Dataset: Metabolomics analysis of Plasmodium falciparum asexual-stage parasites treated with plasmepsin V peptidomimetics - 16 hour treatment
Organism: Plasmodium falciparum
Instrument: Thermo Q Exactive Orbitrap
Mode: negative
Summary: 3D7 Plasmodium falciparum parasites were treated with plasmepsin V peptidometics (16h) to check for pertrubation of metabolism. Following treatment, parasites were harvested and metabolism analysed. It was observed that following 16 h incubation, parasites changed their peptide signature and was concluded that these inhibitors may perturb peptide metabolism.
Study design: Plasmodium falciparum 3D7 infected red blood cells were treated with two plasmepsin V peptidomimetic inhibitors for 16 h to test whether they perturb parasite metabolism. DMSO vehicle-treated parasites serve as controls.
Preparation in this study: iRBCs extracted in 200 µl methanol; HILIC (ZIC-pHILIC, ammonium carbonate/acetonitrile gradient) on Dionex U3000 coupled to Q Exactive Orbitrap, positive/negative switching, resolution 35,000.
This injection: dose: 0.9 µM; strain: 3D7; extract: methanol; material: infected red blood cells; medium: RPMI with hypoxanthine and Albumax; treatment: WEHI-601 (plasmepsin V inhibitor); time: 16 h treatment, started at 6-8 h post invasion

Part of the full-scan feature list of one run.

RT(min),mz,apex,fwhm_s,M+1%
17.45,671.082,1.0e5,14,27
17.45,617.357,6.0e4,15,41
17.45,807.013,5.3e4,12,15
17.45,516.333,4.6e4,44,-
17.47,490.307,4.8e4,72,-
17.47,769.062,4.5e4,14,35
17.48,147.030,4.9e4,66,-
17.53,206.968,5.6e4,21,-
17.55,90.971,2.0e5,37,-
17.55,222.942,1.7e5,19,-
17.55,320.920,5.2e4,18,-
17.57,236.024,1.1e5,15,14
17.60,203.104,1.0e5,14,-
17.60,317.147,9.0e4,16,-
17.67,290.839,9.3e4,64,-
17.68,200.942,8.2e4,79,-
17.68,261.073,5.3e4,24,-
17.68,326.817,4.7e4,40,-
17.73,260.125,6.2e4,18,-
17.75,292.842,6.1e4,53,-
17.75,260.880,4.9e4,41,-
17.77,275.018,5.2e4,25,-
17.80,208.894,2.2e5,50,-
17.80,174.918,1.7e5,63,-
17.80,236.874,6.5e4,44,-
17.82,247.057,1.4e5,14,-
17.82,312.820,4.7e4,40,-
17.84,325.185,5.2e4,269,-
17.85,96.960,8.8e4,7,-
17.85,156.952,4.9e4,71,-
17.87,270.849,7.3e4,45,-
17.89,505.989,1.6e5,77,-
17.89,588.076,5.6e4,14,22
17.89,310.843,5.4e4,33,-
17.90,194.947,1.4e5,75,-
17.90,174.947,1.0e5,66,-
17.90,172.958,6.1e4,49,-
17.90,136.962,5.7e4,57,-
17.92,90.971,2.5e5,19,-
17.92,274.866,1.1e5,45,-
17.92,272.864,6.9e4,56,-
17.92,320.834,4.5e4,40,-
17.94,88.988,4.4e4,16,-
17.95,204.914,1.2e5,44,-
17.95,240.891,8.0e4,39,-
17.95,158.944,6.3e4,44,-
17.95,308.058,5.1e4,45,-
17.99,180.952,5.6e4,53,-
18.00,176.936,6.4e4,63,-
18.02,216.929,9.5e4,45,-
18.02,258.892,5.0e4,32,-
18.05,226.895,7.2e4,38,-
18.07,192.920,1.6e5,45,-
18.07,296.846,4.6e4,36,-
18.12,118.952,5.3e4,52,-
18.15,254.875,7.1e4,39,-
18.21,188.957,4.5e4,14,-
18.25,264.942,7.1e4,17,-
18.37,98.956,5.0e4,11,-
18.41,542.328,5.2e4,25,-
18.42,275.018,8.7e4,24,-
18.47,312.950,5.7e4,12,-
18.51,388.935,1.2e5,14,-
18.52,604.070,7.5e4,15,20
18.52,330.853,5.3e4,9,-
18.52,105.936,4.8e4,161,-
18.56,775.468,2.7e5,23,43
18.56,452.029,2.4e5,14,14
18.56,376.044,2.0e5,14,12
18.56,489.982,1.9e5,15,14
18.56,474.012,1.7e5,15,17
18.56,392.012,1.6e5,15,-
18.56,176.527,1.5e5,15,14
18.56,511.963,8.5e4,16,20
18.56,152.987,5.8e4,31,-
18.56,413.995,4.7e4,13,-
18.57,282.953,1.1e5,16,-
18.57,609.936,7.1e4,15,22
18.57,625.904,4.3e4,13,-
18.59,174.938,1.7e5,21,-
18.59,98.956,9.7e4,13,-
18.59,550.003,4.5e4,13,-
18.61,200.987,9.4e4,49,-
18.61,587.950,7.7e4,15,-
18.61,571.980,7.5e4,14,-
18.61,404.044,6.6e4,35,-
18.62,323.128,1.3e5,19,-
18.62,186.965,6.9e4,29,-
18.64,138.971,2.2e5,27,-
18.64,173.009,1.0e5,15,-
18.64,254.856,7.7e4,19,-
18.64,196.932,5.5e4,14,-
18.64,246.977,5.1e4,16,-
18.64,129.020,4.5e4,22,-
18.64,180.943,4.4e4,42,-
18.66,196.924,2.7e5,13,-
18.66,450.800,5.5e4,15,-
18.66,270.926,5.2e4,20,-
18.66,234.880,5.1e4,18,-
18.67,134.916,2.3e5,48,-
18.67,232.874,1.6e5,19,-
18.67,314.876,6.5e4,13,-
18.67,218.905,5.8e4,17,-
18.67,336.858,5.5e4,12,-
18.67,195.927,4.7e4,13,-
18.69,330.843,1.0e5,12,-
18.69,352.832,8.5e4,14,-
18.71,208.884,1.0e5,59,-
18.71,158.935,9.9e4,57,-
18.71,136.940,4.9e4,41,-
18.72,192.910,1.8e5,146,-
18.72,216.919,1.7e5,67,-
18.72,174.909,1.0e5,56,-
18.72,308.047,7.7e4,31,-
18.74,208.938,4.9e4,32,-
18.76,274.855,4.9e4,43,-
18.81,258.881,5.0e4,93,-
18.86,541.324,1.8e5,29,38
19.01,144.946,4.5e4,95,-
19.03,422.088,1.8e5,13,18
19.04,191.020,1.9e5,21,6
19.11,304.079,9.8e4,14,12
19.18,216.929,5.6e4,96,-
19.36,144.976,9.8e4,306,-
19.40,261.138,5.0e4,105,-
19.45,204.914,7.2e4,99,-
19.48,158.944,6.9e4,108,-
19.58,184.968,6.9e4,154,-
19.63,94.981,2.5e5,167,-
19.65,100.986,1.7e5,302,-
19.72,172.958,7.5e4,122,-
19.73,274.867,5.0e4,99,-
19.77,122.968,6.4e4,143,-
19.78,258.893,7.3e4,136,-
19.80,473.312,4.4e4,99,-
19.85,569.266,5.1e4,113,-
19.88,579.028,9.3e4,13,19
19.95,88.988,8.8e4,11,-
20.00,140.978,4.6e4,151,-
20.09,489.272,4.3e4,167,-
20.14,192.920,2.2e5,173,-
20.14,88.988,7.6e4,52,-
20.34,222.915,2.2e5,183,-
20.57,338.989,2.7e5,98,-
20.59,417.236,7.4e4,16,24
20.69,320.063,8.5e4,8,15
20.86,246.942,6.2e4,9,-
21.01,292.868,6.9e4,167,-
21.05,272.864,8.6e4,185,-
21.10,260.881,4.5e4,76,-
21.16,322.862,7.3e4,113,-
21.32,338.837,4.8e4,99,-
21.33,249.146,5.2e4,14,-
21.45,226.886,8.6e4,149,-
21.47,252.892,5.3e4,48,-
21.47,382.818,4.6e4,65,-
21.52,282.870,6.9e4,61,-
21.56,306.167,5.0e4,11,-
21.57,188.955,5.5e4,91,-
21.59,238.908,1.5e5,66,-
21.69,290.868,7.2e4,55,-
21.71,229.888,1.1e5,62,-
21.73,249.884,1.1e5,59,-
21.75,296.883,5.3e4,115,-
21.78,232.896,1.1e5,74,-
21.80,266.873,4.4e4,33,-
21.81,299.858,5.6e4,56,-
21.81,241.895,4.8e4,48,-
21.81,332.843,4.5e4,49,-
21.83,199.910,4.5e4,64,-
21.97,370.970,8.0e4,20,-
21.99,398.825,7.7e4,14,-
22.00,189.073,4.9e4,16,19
22.02,279.019,9.4e4,19,-
22.02,267.008,5.8e4,19,-
22.04,271.023,1.1e5,16,-
22.06,304.998,7.2e4,16,-
22.06,317.874,5.0e4,32,-
22.07,260.873,1.3e5,11,-
22.07,408.929,1.1e5,10,12
22.07,158.925,7.9e4,15,-
22.09,294.849,1.1e5,12,-
22.09,276.837,8.2e4,11,-
22.09,316.831,4.4e4,13,-
22.11,196.895,5.1e4,11,-
22.12,146.921,8.7e4,12,-
22.54,264.952,2.3e5,174,-
22.62,219.067,2.5e5,18,-
22.62,285.038,8.4e4,18,10
22.62,487.306,8.2e4,19,31
22.64,293.035,7.8e4,18,7
22.64,281.023,6.5e4,17,-
22.64,384.986,6.3e4,18,15
22.64,319.014,5.8e4,18,-
22.83,302.898,5.5e4,147,-
23.17,292.869,7.0e4,81,-
23.29,172.971,5.5e4,207,-
23.33,94.993,7.4e4,8,-
23.40,120.972,5.1e4,224,-
23.41,226.896,1.5e5,243,-
